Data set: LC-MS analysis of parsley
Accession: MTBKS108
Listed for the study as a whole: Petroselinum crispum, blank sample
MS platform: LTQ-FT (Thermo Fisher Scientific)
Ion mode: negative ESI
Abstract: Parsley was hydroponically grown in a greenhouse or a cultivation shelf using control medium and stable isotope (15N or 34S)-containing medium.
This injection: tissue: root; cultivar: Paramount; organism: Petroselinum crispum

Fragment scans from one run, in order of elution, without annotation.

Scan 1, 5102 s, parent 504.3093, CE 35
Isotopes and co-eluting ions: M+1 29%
m/z (Th) | rel. int.
224.1528 | 20
279.2739 | 999

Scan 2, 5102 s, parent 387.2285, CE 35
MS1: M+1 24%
m/z (Th) | rel. int.
317.3778 | 31
328.0020 | 21
328.9861 | 20
341.3342 | 67
342.2329 | 411
354.8593 | 21
361.1192 | 21
369.4156 | 41
370.3699 | 73
371.3402 | 999
372.3096 | 92
373.3445 | 96

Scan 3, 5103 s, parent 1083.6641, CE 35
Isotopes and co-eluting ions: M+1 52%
m/z (Th) | rel. int.
549.4102 | 149
673.3280 | 804
734.9813 | 975
774.3234 | 118
919.6326 | 316
936.0767 | 314
941.4677 | 999
944.9003 | 305
945.5660 | 981
1063.9908 | 334
1065.4058 | 126

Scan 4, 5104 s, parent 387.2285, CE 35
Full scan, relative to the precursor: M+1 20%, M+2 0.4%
m/z (Th) | rel. int.
136.9046 | 21
342.3670 | 316
344.2501 | 31
358.2874 | 23
369.4427 | 206
371.2652 | 999
373.3289 | 78

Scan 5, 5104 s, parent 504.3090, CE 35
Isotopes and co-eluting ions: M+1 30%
m/z (Th) | rel. int.
224.1465 | 21
279.3302 | 999

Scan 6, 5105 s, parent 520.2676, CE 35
m/z (Th) | rel. int.
152.9016 | 78
280.2592 | 81
433.2964 | 999
474.2007 | 20
501.4428 | 55
502.3715 | 66

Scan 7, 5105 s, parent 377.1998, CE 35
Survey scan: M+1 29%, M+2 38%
m/z (Th) | rel. int.
139.0746 | 26
214.9897 | 29
293.1681 | 33
301.7118 | 32
313.2564 | 28
331.3239 | 78
333.1445 | 185
341.2292 | 999
357.3195 | 32
358.3969 | 63
359.4101 | 278

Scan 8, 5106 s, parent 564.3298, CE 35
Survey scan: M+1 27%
m/z (Th) | rel. int.
504.3713 | 999

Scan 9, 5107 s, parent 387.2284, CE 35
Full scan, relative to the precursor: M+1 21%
m/z (Th) | rel. int.
118.8779 | 33
275.0177 | 21
300.3269 | 21
314.1034 | 39
340.9567 | 29
342.2195 | 440
343.3495 | 50
344.3138 | 43
345.1804 | 28
346.1933 | 27
360.1902 | 31
369.3789 | 164
370.3901 | 65
371.3506 | 999
372.2539 | 163
373.3784 | 206

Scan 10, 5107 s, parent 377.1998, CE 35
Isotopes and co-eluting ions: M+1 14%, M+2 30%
m/z (Th) | rel. int.
236.0360 | 81
245.9631 | 28
248.9670 | 47
264.8254 | 55
285.2157 | 51
291.1015 | 31
292.9988 | 55
303.0924 | 60
304.0333 | 30
307.1225 | 25
315.1469 | 20
331.2099 | 79
332.3222 | 43
335.3644 | 27
341.2569 | 999
359.2121 | 628
360.1726 | 56

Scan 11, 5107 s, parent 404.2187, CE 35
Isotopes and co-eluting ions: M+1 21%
m/z (Th) | rel. int.
152.9890 | 209
203.9455 | 116
234.2858 | 32
265.3340 | 252
314.1948 | 32
325.2401 | 108
339.3712 | 257
340.3857 | 845
342.3147 | 319
344.1621 | 200
357.7060 | 635
360.3255 | 480
368.3961 | 53
372.1095 | 163
376.1209 | 60
384.1136 | 89
385.2477 | 127
386.4035 | 751
387.3360 | 999

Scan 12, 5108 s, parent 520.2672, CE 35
m/z (Th) | rel. int.
153.0303 | 97
279.2693 | 63
280.3340 | 81
281.3010 | 49
433.2957 | 999
474.4272 | 25
483.9387 | 48
501.3713 | 57
502.3953 | 76
504.7950 | 27

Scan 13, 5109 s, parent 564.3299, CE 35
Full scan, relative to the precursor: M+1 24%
m/z (Th) | rel. int.
504.3748 | 999

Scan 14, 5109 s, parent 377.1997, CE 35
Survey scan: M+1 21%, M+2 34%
m/z (Th) | rel. int.
151.1012 | 30
215.0881 | 96
219.1633 | 29
229.0189 | 32
263.1048 | 30
274.8947 | 55
284.7937 | 65
287.1745 | 21
288.9943 | 39
293.0277 | 67
331.3600 | 33
332.4124 | 27
333.2085 | 99
336.8498 | 21
341.2593 | 999
357.1533 | 26
358.6869 | 227
359.4105 | 249

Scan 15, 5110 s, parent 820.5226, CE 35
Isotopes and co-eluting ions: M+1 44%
m/z (Th) | rel. int.
281.0805 | 417
287.1341 | 386
301.0972 | 391
330.3247 | 186
403.4509 | 399
420.3630 | 69
436.2395 | 232
445.9027 | 95
475.4791 | 209
478.0185 | 530
534.0862 | 122
578.4477 | 106
600.8720 | 488
630.6616 | 203
648.6077 | 810
649.3716 | 202
657.1768 | 352
691.9558 | 354
723.9642 | 555
731.3309 | 196
748.3528 | 81
760.6899 | 235
761.4951 | 112
774.6301 | 55
776.4291 | 108
785.2143 | 108
802.2020 | 999
803.2860 | 68

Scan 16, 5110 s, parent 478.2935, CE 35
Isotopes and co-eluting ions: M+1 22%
m/z (Th) | rel. int.
281.2589 | 999
282.3368 | 383

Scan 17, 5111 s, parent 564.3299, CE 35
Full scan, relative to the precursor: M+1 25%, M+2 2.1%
m/z (Th) | rel. int.
504.3929 | 999

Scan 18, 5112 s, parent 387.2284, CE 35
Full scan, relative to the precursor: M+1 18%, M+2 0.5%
m/z (Th) | rel. int.
158.9354 | 20
205.0531 | 20
329.3475 | 30
343.2134 | 145
345.1219 | 80
353.2274 | 52
359.2373 | 22
361.1648 | 30
371.2821 | 999
372.3756 | 204
373.3724 | 96

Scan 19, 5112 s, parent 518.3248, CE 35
m/z (Th) | rel. int.
238.0598 | 24
256.1488 | 23
279.2828 | 999
475.5217 | 20
501.5684 | 34

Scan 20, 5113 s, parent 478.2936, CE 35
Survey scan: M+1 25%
m/z (Th) | rel. int.
281.3065 | 999
282.3856 | 246

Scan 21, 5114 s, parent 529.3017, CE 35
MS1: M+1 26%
m/z (Th) | rel. int.
230.9501 | 32
249.1739 | 247
267.1309 | 267
279.3303 | 999
444.5409 | 22
494.3427 | 30
511.4034 | 245

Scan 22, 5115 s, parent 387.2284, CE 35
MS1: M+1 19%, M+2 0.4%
m/z (Th) | rel. int.
159.0110 | 26
177.1464 | 25
193.1042 | 22
199.2054 | 61
296.3687 | 22
327.1985 | 21
329.1758 | 27
343.1033 | 117
345.3149 | 34
353.3868 | 23
361.2756 | 21
369.1821 | 23
371.3248 | 999
372.3108 | 253
373.2780 | 134
374.4196 | 24

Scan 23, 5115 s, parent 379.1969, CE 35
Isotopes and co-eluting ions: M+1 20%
m/z (Th) | rel. int.
184.7755 | 61
209.0278 | 51
216.9178 | 683
225.9804 | 112
238.9145 | 34
244.8824 | 86
259.1760 | 48
280.3335 | 233
281.0556 | 105
293.1976 | 173
303.0754 | 186
304.1500 | 88
309.3860 | 55
335.0321 | 874
341.1038 | 999
343.1044 | 183
351.3121 | 169
361.1992 | 607
363.3381 | 135

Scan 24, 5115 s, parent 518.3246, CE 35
m/z (Th) | rel. int.
238.1025 | 24
279.3375 | 999
482.1627 | 33
500.4007 | 33
501.4291 | 37

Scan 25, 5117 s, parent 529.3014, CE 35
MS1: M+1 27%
m/z (Th) | rel. int.
223.1071 | 22
231.0801 | 62
249.0374 | 171
267.1562 | 253
279.2756 | 999
471.4509 | 35
483.1710 | 30
485.4504 | 55
501.7051 | 26
511.4496 | 204

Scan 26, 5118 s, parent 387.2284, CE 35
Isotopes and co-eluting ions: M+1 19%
m/z (Th) | rel. int.
159.0434 | 24
162.9654 | 23
342.9617 | 76
345.1339 | 24
355.3801 | 25
357.3939 | 33
371.3391 | 999
372.3617 | 154
373.3189 | 106

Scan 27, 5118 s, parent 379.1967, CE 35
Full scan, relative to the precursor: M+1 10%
m/z (Th) | rel. int.
217.1105 | 30
220.9902 | 33
263.2615 | 20
264.2111 | 72
265.1902 | 87
265.9984 | 49
285.3436 | 94
290.1649 | 36
293.3596 | 35
303.1462 | 91
308.9763 | 184
317.0925 | 20
319.2413 | 25
320.1208 | 46
333.1201 | 124
334.1403 | 53
335.2137 | 594
337.7235 | 50
341.1270 | 809
343.1375 | 75
344.1224 | 72
347.4166 | 50
359.1827 | 322
361.2342 | 999

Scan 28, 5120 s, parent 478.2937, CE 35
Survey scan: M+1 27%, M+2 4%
m/z (Th) | rel. int.
214.0323 | 22
281.2877 | 999
459.9261 | 21

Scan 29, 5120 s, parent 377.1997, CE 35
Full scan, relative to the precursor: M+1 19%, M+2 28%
m/z (Th) | rel. int.
177.0128 | 39
178.9055 | 111
193.1636 | 90
204.9888 | 61
215.0989 | 231
221.9702 | 59
224.0688 | 42
261.2115 | 75
270.8672 | 40
291.1487 | 36
293.0897 | 211
299.2022 | 56
302.0857 | 53
317.2004 | 192
321.1455 | 60
325.2223 | 29
333.4130 | 66
341.0735 | 999
341.7023 | 22
343.2473 | 198
347.2272 | 44
359.1485 | 224
360.2430 | 50
361.2966 | 786
364.3170 | 494

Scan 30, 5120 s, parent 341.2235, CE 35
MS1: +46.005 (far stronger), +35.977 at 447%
m/z (Th) | rel. int.
143.0962 | 31
157.9334 | 133
160.9995 | 22
179.0112 | 224
282.2095 | 227
283.2042 | 34
296.3542 | 86
297.2953 | 60
298.3527 | 186
323.2143 | 464
324.2465 | 999
325.3385 | 63

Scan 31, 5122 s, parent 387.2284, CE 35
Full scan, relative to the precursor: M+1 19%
m/z (Th) | rel. int.
313.2757 | 21
341.2448 | 999
343.3816 | 35
369.2313 | 101
371.3487 | 145

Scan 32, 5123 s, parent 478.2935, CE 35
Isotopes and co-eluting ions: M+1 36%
m/z (Th) | rel. int.
281.2652 | 999
461.0484 | 20

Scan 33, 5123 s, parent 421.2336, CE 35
m/z (Th) | rel. int.
246.8834 | 23
299.2510 | 21
339.3880 | 112
341.3487 | 29
357.3625 | 232
375.2471 | 999
375.8567 | 30
377.1876 | 37
385.1513 | 33

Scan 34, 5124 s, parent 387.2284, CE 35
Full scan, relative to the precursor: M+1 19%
m/z (Th) | rel. int.
313.2951 | 20
315.2690 | 23
340.6625 | 44
341.3283 | 999
342.8278 | 58
353.4192 | 28
368.6533 | 33
369.3809 | 222
371.4056 | 299
372.2298 | 44

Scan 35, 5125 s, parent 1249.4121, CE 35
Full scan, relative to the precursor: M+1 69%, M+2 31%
m/z (Th) | rel. int.
366.3404 | 63
380.2916 | 49
595.1539 | 75
606.9322 | 120
621.3373 | 63
625.4048 | 170
652.2648 | 53
712.1785 | 52
754.1624 | 100
759.3553 | 347
771.3760 | 94
773.0336 | 58
787.2559 | 175
799.1569 | 126
845.9230 | 120
866.2875 | 53
918.5765 | 97
920.4463 | 258
935.4103 | 85
936.3416 | 427
937.2371 | 840
964.2267 | 122
1057.2272 | 113
1067.0311 | 162
1083.9888 | 225
1094.1428 | 76
1110.3677 | 69
1111.4944 | 999
1128.1868 | 630
1129.2594 | 566
1149.3428 | 82
1189.1265 | 190
1215.5063 | 96
1216.9474 | 79
1220.8809 | 125
1232.8999 | 146

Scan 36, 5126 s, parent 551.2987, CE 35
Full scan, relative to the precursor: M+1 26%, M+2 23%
m/z (Th) | rel. int.
174.7868 | 252
219.9592 | 541
238.1599 | 85
242.8134 | 124
255.3193 | 336
267.0777 | 52
272.2070 | 164
286.9137 | 164
319.3516 | 88
341.0143 | 200
343.3176 | 643
362.0239 | 459
365.2657 | 120
369.7130 | 98
393.3791 | 271
436.4749 | 164
455.1723 | 303
471.4570 | 129
476.5685 | 402
479.3039 | 310
489.4708 | 437
505.3677 | 153
507.3047 | 595
510.6042 | 298
513.3794 | 84
515.1437 | 717
519.2108 | 137
532.8743 | 999
534.0778 | 551
537.3965 | 329
543.2592 | 303

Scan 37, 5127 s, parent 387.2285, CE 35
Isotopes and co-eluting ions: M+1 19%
m/z (Th) | rel. int.
136.1811 | 22
262.2227 | 22
341.2332 | 999
342.9807 | 24
369.3192 | 159

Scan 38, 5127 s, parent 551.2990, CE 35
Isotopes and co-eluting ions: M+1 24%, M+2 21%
m/z (Th) | rel. int.
172.9464 | 129
197.8925 | 61
220.8786 | 115
253.2559 | 52
279.2192 | 54
299.1700 | 80
307.0922 | 151
309.1770 | 231
318.8951 | 65
375.0363 | 91
377.2158 | 82
390.8707 | 194
400.4476 | 60
404.3921 | 169
410.3039 | 160
421.0608 | 74
425.2057 | 112
433.6876 | 79
452.3530 | 71
455.4304 | 93
457.2861 | 67
466.5259 | 123
469.3441 | 30
474.9340 | 85
483.8351 | 98
491.4810 | 364
495.3895 | 35
505.8121 | 505
507.2179 | 378
515.4066 | 111
519.3628 | 85
523.3697 | 166
533.1776 | 999
533.8625 | 138
534.6388 | 164
535.5442 | 112

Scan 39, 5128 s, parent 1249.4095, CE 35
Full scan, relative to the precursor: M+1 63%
m/z (Th) | rel. int.
503.3084 | 30
609.6641 | 60
623.0701 | 32
625.2892 | 35
743.5067 | 47
772.1060 | 106
816.9449 | 170
881.1429 | 87
921.6024 | 41
934.9030 | 60
936.2784 | 229
937.5750 | 49
963.1343 | 38
973.2852 | 152
990.2510 | 45
991.2926 | 122
999.7935 | 24
1028.1045 | 21
1056.6079 | 25
1084.2405 | 727
1085.4130 | 410
1110.3062 | 30
1111.4154 | 999
1124.1790 | 36
1126.9489 | 35
1128.5405 | 166
1129.4749 | 201
1165.3069 | 34
1188.9043 | 74
1203.0950 | 83
1204.4596 | 59
1205.4204 | 77
1216.2999 | 37
1217.5106 | 52
1230.7271 | 38
1234.6346 | 56

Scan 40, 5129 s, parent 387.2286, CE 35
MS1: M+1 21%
m/z (Th) | rel. int.
342.2175 | 485
343.2267 | 30
344.0588 | 64
365.7809 | 74
369.8550 | 58
371.3336 | 999
372.3492 | 99
373.3484 | 105
